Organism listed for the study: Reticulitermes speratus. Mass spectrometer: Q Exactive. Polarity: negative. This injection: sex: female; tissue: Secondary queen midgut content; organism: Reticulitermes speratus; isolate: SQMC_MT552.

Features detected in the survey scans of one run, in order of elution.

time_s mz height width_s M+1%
922 257.9131 1.7e4 11 -
922 376.8911 1.6e4 28 -
924 634.7617 2.2e4 12 -
924 346.9244 2.0e4 32 -
924 418.8453 1.4e4 26 -
926 467.8183 1.7e4 61 -
926 327.8876 1.6e4 14 -
926 405.8645 1.4e4 16 -
928 377.8442 3.2e4 114 -
928 487.8105 2.7e4 33 -
928 391.8177 2.0e4 20 -
928 608.8099 1.9e4 42 -
928 444.8882 1.8e4 35 -
928 480.7950 1.4e4 14 -
928 446.8320 1.4e4 56 -
930 296.9976 1.7e4 13 -
930 408.8943 1.6e4 40 -
930 296.9477 1.4e4 31 -
930 491.8237 1.4e4 14 -
932 409.8676 2.1e4 44 -
932 348.9400 1.5e4 73 -
932 338.8745 1.4e4 21 -
933 265.8508 2.3e4 29 -
933 660.7098 2.1e4 97 -
933 272.8836 1.7e4 30 -
935 337.9524 2.0e4 104 -
935 475.8093 1.4e4 35 -
937 248.8872 1.6e4 99 -
937 438.9179 1.5e4 16 -
938 602.7917 3.5e4 18 -
938 490.8075 3.0e4 50 -
938 407.8260 1.8e4 35 -
938 376.8903 1.6e4 7 -
938 470.8126 1.4e4 12 -
940 275.9061 3.2e4 111 -
940 308.8641 3.0e4 17 -
940 296.9130 2.0e4 9 -
940 389.8766 1.5e4 9 -
940 349.9062 1.5e4 12 -
942 573.7885 2.4e4 76 -
942 309.9210 1.8e4 67 -
942 425.8635 1.8e4 59 -
942 327.8872 1.6e4 9 -
942 241.8920 1.5e4 11 -
942 304.9583 1.4e4 16 -
944 356.9223 1.7e4 36 -
944 248.9094 1.6e4 69 -
945 262.9117 2.9e4 32 -
945 481.7922 2.3e4 65 -
945 325.8620 2.3e4 107 -
945 511.8174 1.6e4 19 -
947 462.8051 2.1e4 110 -
947 440.7916 1.8e4 61 -
947 295.9159 1.4e4 60 -
949 601.7940 1.9e4 26 -
949 387.8930 1.8e4 12 -
951 348.9284 1.7e4 35 -
951 337.9165 1.3e4 24 -
953 396.8718 1.8e4 32 -
953 456.7875 1.6e4 41 94
953 438.9185 1.4e4 13 -
954 464.8221 1.7e4 26 -
954 342.0071 1.7e4 52 -
954 349.9443 1.6e4 30 -
956 379.8662 2.0e4 26 -
956 338.9163 2.0e4 30 -
956 441.8363 1.7e4 12 -
956 376.8913 1.7e4 21 -
956 515.8520 1.6e4 12 -
956 242.1761 1.6e4 30 -
956 502.8576 1.5e4 47 -
956 351.8679 1.5e4 18 -
957 599.3197 2.8e4 14 -
957 434.8714 2.6e4 126 -
957 380.8660 1.8e4 41 -
957 521.8448 1.8e4 16 -
957 409.9561 1.8e4 52 -
957 277.1446 1.6e4 110 -
957 585.8199 1.4e4 16 -
959 439.8144 2.3e4 51 -
959 330.8990 1.9e4 25 -
959 320.9071 1.4e4 21 -
961 388.8414 2.7e4 30 -
961 552.7774 2.5e4 10 -
961 296.9131 1.6e4 28 -
961 308.8565 1.6e4 11 -
961 236.9999 1.4e4 54 -
963 256.9368 2.1e4 268 -
963 337.9525 1.4e4 15 -
965 476.8304 2.2e4 87 -
965 366.8867 1.5e4 31 -
967 302.9427 2.0e4 32 -
967 340.9071 1.6e4 56 -
967 264.8731 1.6e4 45 -
967 346.0557 1.5e4 19 -
969 348.8699 2.0e4 21 -
969 446.9056 1.8e4 31 -
969 475.8088 1.7e4 16 -
970 307.8902 2.1e4 90 -
970 353.8554 1.5e4 45 -
970 324.9240 1.5e4 79 -
971 319.9054 1.8e4 204 -
971 260.9832 1.6e4 17 -
971 432.8195 1.4e4 13 -
973 257.9595 3.0e4 55 -
973 236.9293 2.9e4 75 -
973 312.8553 2.8e4 28 -
973 485.8396 2.4e4 40 -
973 523.8498 2.3e4 17 -
973 220.9858 1.6e4 27 -
973 284.9501 1.5e4 46 -
974 542.8215 2.8e4 71 -
974 271.9712 2.5e4 13 -
974 309.9213 1.8e4 13 -
974 226.9612 1.8e4 25 -
974 343.0451 1.6e4 31 -
974 306.9088 1.6e4 83 -
974 425.8631 1.6e4 19 -
974 357.0612 1.4e4 24 -
976 473.8379 2.5e4 88 -
976 386.8942 1.7e4 51 -
976 338.9165 1.6e4 38 -
976 340.9684 1.5e4 9 -
976 308.9066 1.5e4 27 -
976 238.9569 1.3e4 22 -
978 343.1244 1.8e4 59 -
978 281.8540 1.6e4 144 -
978 418.8457 1.6e4 15 -
978 247.8902 1.5e4 19 -
980 453.7867 2.9e4 46 -
980 618.7655 2.7e4 35 -
980 424.8325 2.6e4 19 -
980 608.8095 2.4e4 12 -
980 350.9236 2.2e4 73 -
980 417.8547 2.1e4 128 -
980 487.8100 1.8e4 13 -
980 414.9123 1.7e4 14 -
980 327.8875 1.5e4 48 -
980 524.7749 1.5e4 15 -
980 343.0540 1.4e4 17 -
980 298.9642 1.4e4 59 -
982 271.2279 2.7e4 17 -
982 404.9182 2.0e4 92 -
982 521.8096 1.8e4 45 -
982 377.9382 1.8e4 35 -
982 337.9525 1.5e4 17 -
982 297.1530 1.4e4 55 -
982 374.9244 1.3e4 47 -
984 469.7805 2.7e4 160 -
984 380.9000 2.3e4 31 -
984 703.2630 2.0e4 11 -
984 296.9974 2.0e4 59 -
984 529.8018 1.9e4 13 -
984 385.8446 1.8e4 35 -
984 342.8247 1.7e4 69 -
984 438.9167 1.5e4 19 -
986 226.9659 1.7e4 29 -
986 248.8871 1.6e4 29 -
986 488.8789 1.5e4 21 -
987 300.9619 2.8e4 12 -
987 383.8805 2.0e4 48 -
987 237.9074 1.9e4 15 -
987 283.9293 1.6e4 66 -
987 539.8238 1.6e4 26 -
987 398.8377 1.5e4 9 -
987 370.9313 1.4e4 52 -
989 558.7954 2.5e4 19 -
989 391.8175 2.1e4 72 -
989 346.9244 1.7e4 138 -
989 246.9261 1.5e4 73 -
989 356.9219 1.4e4 43 -
989 296.9475 1.3e4 16 -
991 392.8693 2.1e4 36 -
991 425.8635 2.1e4 31 -
991 354.9574 1.7e4 40 -
991 348.8932 1.4e4 66 -
993 374.8464 2.5e4 88 -
993 521.2136 2.2e4 53 -
993 408.8436 2.1e4 92 -
993 353.8556 1.8e4 25 -
993 546.8390 1.7e4 17 -
993 221.8420 1.7e4 58 -
993 282.9137 1.4e4 32 -
995 452.7899 1.9e4 38 -
995 340.9072 1.5e4 17 -
998 356.1297 1.9e4 8 -
998 585.8192 1.6e4 37 -
998 237.9301 1.4e4 29 -
998 440.7919 1.4e4 16 -
1000 339.8577 1.8e4 41 -
1000 442.8344 1.5e4 11 -
1001 538.8002 1.4e4 9 -
1001 238.9567 1.4e4 22 -
1003 426.9082 1.9e4 97 -
1003 467.8184 1.8e4 12 -
1003 591.7627 1.5e4 17 -
1003 405.8495 1.4e4 6 -
1003 460.8579 1.4e4 35 -
1005 380.8658 2.0e4 22 -
1005 446.9055 1.9e4 22 -
